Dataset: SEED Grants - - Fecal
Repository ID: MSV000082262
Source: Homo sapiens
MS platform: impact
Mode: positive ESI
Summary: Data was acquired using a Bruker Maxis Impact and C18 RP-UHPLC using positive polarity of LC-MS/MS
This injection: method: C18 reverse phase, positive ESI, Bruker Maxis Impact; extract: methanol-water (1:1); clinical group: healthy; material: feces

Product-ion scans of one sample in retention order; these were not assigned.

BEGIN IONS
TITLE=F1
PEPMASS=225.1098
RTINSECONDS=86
103.0553 57
123.0436 47
126.0541 19
131.0492 100
134.0967 28
149.0613 53
156.9753 27
162.0555 50
174.9859 47
184.9689 32
210.0726 16
215.0228 18
223.1405 26
225.1120 18
END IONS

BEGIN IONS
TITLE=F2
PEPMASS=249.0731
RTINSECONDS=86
120.0807 33
129.0693 32
130.0665 23
132.0798 22
144.0822 15
146.0605 20
156.0814 100
157.0837 19
160.0757 13
162.0551 27
170.0596 12
174.0909 14
184.0768 13
234.9519 19
END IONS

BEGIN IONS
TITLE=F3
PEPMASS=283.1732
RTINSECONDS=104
105.0339 30
142.1218 68
162.0543 100
210.0444 45
215.0571 33
217.0384 40
220.0276 48
223.0924 34
235.0498 35
238.0396 74
256.0485 66
257.0734 50
264.0190 46
265.1407 92
END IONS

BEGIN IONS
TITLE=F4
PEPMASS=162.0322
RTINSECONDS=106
79.0542 7
89.0397 35
95.0472 8
100.0752 13
105.0425 12
107.0497 20
116.0504 100
117.0558 20
133.0532 10
134.0612 41
144.0452 62
145.0500 11
146.0577 7
159.0317 8
END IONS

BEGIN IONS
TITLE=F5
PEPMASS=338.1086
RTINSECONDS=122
84.0817 9
120.0808 26
136.0751 10
167.0711 100
168.0751 16
185.0839 10
203.0553 10
206.1170 11
209.0810 14
221.0707 11
234.1240 11
280.1560 23
322.1770 11
338.1085 46
END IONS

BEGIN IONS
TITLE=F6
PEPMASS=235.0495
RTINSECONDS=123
70.0662 89
84.9611 63
128.9864 47
149.1039 51
170.9634 53
171.0322 58
183.0330 47
183.0644 57
189.0442 58
198.9304 100
201.0437 71
207.0554 68
216.9377 76
233.1285 63
END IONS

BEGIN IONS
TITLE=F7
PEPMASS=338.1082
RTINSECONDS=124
84.0815 9
107.0507 6
114.1022 7
120.0821 15
167.0704 100
177.0586 13
206.1181 12
207.0558 6
208.0985 8
209.0820 18
234.1255 19
280.1545 20
322.1743 11
338.1072 17
END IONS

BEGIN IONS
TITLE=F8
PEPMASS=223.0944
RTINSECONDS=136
120.0787 16
122.0615 17
122.0847 100
123.0916 36
125.1072 15
130.0660 49
135.0901 17
136.1105 25
149.1077 17
161.1087 21
174.9855 18
183.0777 18
184.9709 14
207.1482 24
END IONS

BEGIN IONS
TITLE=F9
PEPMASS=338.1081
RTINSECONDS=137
100.0763 6
107.0496 32
114.0929 16
143.1181 8
149.0610 6
167.0705 8
171.1497 5
206.1175 100
207.0646 8
207.1212 13
319.2032 34
320.2067 8
336.2283 18
338.1073 9
END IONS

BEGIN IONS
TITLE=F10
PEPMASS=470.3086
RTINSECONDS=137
116.0715 11
185.0819 8
197.1277 10
211.1562 11
215.1399 11
239.1500 70
240.0738 9
240.1553 9
256.1779 25
269.0973 15
327.2500 8
330.1054 18
373.2567 11
470.3079 100
END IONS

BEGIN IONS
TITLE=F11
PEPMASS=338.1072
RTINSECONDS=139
107.0497 34
114.0919 14
143.1176 9
149.0619 9
157.1089 14
206.1177 100
207.0652 6
207.1197 13
231.0670 7
286.0703 7
319.2021 36
320.2058 8
336.2279 15
338.1067 8
END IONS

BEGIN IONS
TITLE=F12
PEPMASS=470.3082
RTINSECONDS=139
116.0696 11
185.1022 9
211.1538 14
215.1392 13
239.1503 76
240.0756 8
256.1753 21
269.0981 12
283.1528 9
327.2483 7
330.1082 16
359.1306 8
373.2543 8
470.3093 100
END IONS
